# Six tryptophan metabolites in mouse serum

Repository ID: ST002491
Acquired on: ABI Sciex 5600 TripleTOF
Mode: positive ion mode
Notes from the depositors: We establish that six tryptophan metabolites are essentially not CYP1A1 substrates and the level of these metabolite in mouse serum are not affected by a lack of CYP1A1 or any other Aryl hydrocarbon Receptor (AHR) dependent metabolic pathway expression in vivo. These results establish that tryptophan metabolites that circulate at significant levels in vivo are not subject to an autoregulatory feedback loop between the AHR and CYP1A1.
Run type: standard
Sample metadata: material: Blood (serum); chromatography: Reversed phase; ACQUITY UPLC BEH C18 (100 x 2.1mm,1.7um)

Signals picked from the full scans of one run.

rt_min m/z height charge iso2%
3.63 183.9625 3.1e1 - -
3.63 135.9433 2.9e1 - -
3.67 122.0957 1.1e2 - -
3.67 303.8826 6.8e1 - -
3.67 294.8620 6.1e1 - -
3.67 336.8632 5.2e1 - -
3.67 363.0743 4.9e1 - -
3.67 111.9680 4.5e1 - -
3.67 377.0916 3.6e1 - -
3.67 145.0495 3.2e1 - -
3.67 177.0912 2.8e1 - -
3.71 255.0588 5.6e2 - -
3.71 201.0740 8.8e1 - -
3.71 187.0705 7.5e1 - -
3.71 241.8825 5.4e1 - -
3.71 213.1086 4.6e1 - -
3.71 233.0772 4.5e1 - -
3.71 187.9237 4.4e1 - -
3.71 234.9434 4.4e1 - -
3.71 315.1753 2.8e1 - -
3.71 170.0952 2.7e1 - -
3.76 157.0830 2.0e2 - -
3.76 172.9560 1.1e2 - -
3.76 179.1044 9.0e1 - -
3.76 226.9109 6.9e1 - -
3.76 215.1260 6.0e1 - -
3.76 132.9642 5.3e1 - -
3.76 291.1515 4.8e1 - -
3.76 223.9898 4.8e1 - -
3.76 483.1697 4.7e1 - -
3.76 327.0769 3.8e1 - -
3.76 94.9650 3.8e1 - -
3.76 130.0863 2.5e1 - -
3.76 283.0518 2.4e1 - -
3.80 192.9298 3.5e1 - -
3.84 55.0089 1.8e2 - -
3.84 371.0984 6.4e1 - -
3.84 120.9681 4.8e1 - -
3.84 237.9383 4.5e1 - -
3.84 191.1058 3.3e1 - -
3.84 118.9389 3.3e1 - -
3.89 101.9637 3.9e1 - -
3.89 209.0777 3.8e1 - -
3.93 126.9623 1.0e2 - -
3.93 303.8824 8.7e1 - -
3.93 140.9616 5.0e1 - -
3.93 247.8927 4.0e1 - -
3.97 146.0600 2.4e2 - -
3.97 191.9357 9.5e1 - -
3.97 288.9225 5.7e1 - -
3.97 124.0860 5.4e1 - -
3.97 274.0935 5.3e1 - -
3.97 76.4856 5.2e1 - -
3.97 419.3133 5.1e1 - -
3.97 355.0675 4.0e1 - -
3.97 314.1465 3.8e1 - -
4.02 80.9465 3.4e1 - -
4.06 261.1307 8.4e2 - -
4.06 284.2069 3.0e2 - -
4.06 275.1092 1.8e2 - -
4.06 279.1570 1.8e2 - -
4.06 171.0985 1.3e2 - -
4.06 273.1673 9.4e1 - -
4.06 332.2784 4.2e1 - -
4.06 117.9583 3.2e1 - -
4.06 95.9519 3.1e1 - -
4.10 393.2959 2.2e2 - -
4.10 436.3419 2.0e2 - -
4.10 414.2665 1.4e2 - -
4.10 226.9510 1.4e2 - -
4.10 372.1350 1.3e2 - -
4.10 184.0597 9.1e1 - -
4.10 253.1807 8.3e1 - -
4.10 327.0822 8.1e1 - -
4.10 67.0224 7.7e1 - -
4.10 138.9711 7.1e1 - -
4.10 313.9067 6.2e1 - -
4.10 136.1118 5.2e1 - -
4.10 161.0125 4.6e1 - -
4.10 87.9421 4.2e1 - -
4.10 107.0488 3.0e1 - -
4.15 118.0857 5.2e2 - -
4.15 82.9962 2.2e2 - -
4.15 81.9368 1.4e2 - -
4.15 157.9668 1.0e2 - -
4.15 359.2076 1.0e2 - -
4.15 275.1609 9.6e1 - -
4.15 125.9655 9.3e1 - -
4.15 159.1133 8.2e1 - -
4.15 102.0908 8.0e1 - -
4.15 123.0547 7.2e1 - -
4.15 80.0487 7.1e1 - -
4.15 370.1218 6.9e1 - -
4.15 216.0995 6.3e1 - -
4.15 69.0097 5.4e1 - -
4.15 139.9871 5.1e1 - -
4.15 86.0602 5.0e1 - -
4.15 228.0841 4.9e1 - -
4.15 167.1056 2.9e1 - -
4.15 74.0598 2.8e1 - -
4.19 157.0836 4.6e2 - -
4.19 183.0990 9.5e1 - -
4.19 83.0600 3.1e1 - -
4.23 149.0757 5.7e2 - -
4.23 332.0958 1.2e2 - -
4.23 336.1294 1.1e2 - -
4.23 160.9636 5.8e1 - -
4.23 229.1398 3.9e1 - -
4.23 90.4891 3.3e1 - -
4.28 181.0832 2.5e2 - -
4.28 161.0944 2.0e2 - -
4.28 519.1398 1.4e2 - -
4.28 356.2803 1.2e2 - -
4.28 144.0453 1.2e2 - -
4.28 56.9644 8.6e1 - -
4.28 225.9153 8.0e1 - -
4.28 141.0914 7.8e1 - -
4.28 205.0860 7.6e1 - -
4.28 111.9667 7.0e1 - -
4.28 171.1467 6.0e1 - -
4.28 285.2790 5.9e1 - -
4.28 127.0744 4.9e1 - -
4.32 351.0988 7.2e1 - -
4.32 164.9191 3.8e1 - -
4.32 165.0895 3.1e1 - -
4.36 122.9633 4.3e2 - -
4.36 114.0908 3.7e2 - -
4.36 371.0975 7.0e1 - -
4.36 78.9991 2.3e1 - -
4.40 185.1151 1.6e2 - -
4.40 400.1675 5.7e1 - -
4.40 307.8608 5.6e1 - -
4.40 143.0810 3.3e1 - -
4.45 225.1090 6.3e1 - -
4.45 150.1285 5.1e1 - -
4.45 257.2471 4.5e1 - -
4.45 288.9207 3.1e1 - -
4.49 207.0628 1.1e2 - -
4.49 209.0817 9.2e1 - -
4.49 348.8841 7.0e1 - -
4.49 177.0539 5.2e1 - -
4.49 447.2866 4.5e1 - -
4.53 301.1411 1.1e2 - -
4.53 241.2514 7.0e1 - -
4.53 377.0909 5.4e1 - -
4.53 115.9386 5.3e1 - -
4.53 363.0776 5.2e1 - -
4.53 353.8694 5.0e1 - -
4.53 110.0602 3.9e1 - -
4.53 177.0902 3.5e1 - -
4.53 144.0640 2.7e1 - -
4.58 185.0812 6.3e1 - -
4.58 215.0915 2.8e1 - -
4.62 283.1742 2.8e2 - -
4.62 332.2807 6.8e1 - -
4.62 56.0488 4.8e1 - -
4.62 69.0091 3.6e1 - -
4.66 319.1370 2.4e2 - -
4.66 123.9645 9.1e1 - -
4.66 209.9435 6.4e1 - -
4.66 140.9609 6.0e1 - -
4.66 280.0951 5.2e1 - -
4.66 69.0141 4.5e1 - -
4.66 99.9469 4.0e1 - -
4.75 359.2048 9.0e1 - -
4.75 408.7830 8.2e1 - -
4.75 136.0615 5.4e1 - -
4.75 303.8500 4.4e1 - -
4.75 278.0754 4.2e1 - -
4.79 130.1588 4.5e2 - -
4.79 125.9843 1.5e2 - -
4.79 126.9611 1.2e2 - -
4.79 141.0709 1.0e2 - -
4.79 183.0744 9.5e1 - -
4.79 216.0991 6.8e1 - -
4.79 135.0816 6.7e1 - -
4.79 94.9653 3.8e1 - -
4.84 185.0794 8.5e1 - -
4.84 249.1117 4.0e1 - -
4.84 155.0019 3.9e1 - -
4.84 125.0595 2.4e1 - -
4.84 98.0002 2.3e1 - -
4.88 341.0942 1.5e2 - -
4.88 209.0779 8.8e1 - -
4.88 245.8904 8.6e1 - -
4.88 182.9859 6.9e1 - -
4.88 181.9269 6.4e1 - -
4.88 108.9608 5.3e1 - -
4.92 156.9654 2.6e2 - -
4.92 279.0933 2.3e2 - -
4.92 358.2013 1.9e2 - -
4.92 167.9161 1.6e2 - -
4.92 184.0582 1.4e2 - -
4.92 363.0761 1.4e2 - -
4.92 62.8660 1.1e2 - -
4.92 307.8617 1.0e2 - -
4.92 77.3432 9.7e1 - -
4.92 137.9640 9.6e1 - -
4.92 56.1551 9.5e1 - -
4.92 187.9237 8.4e1 - -
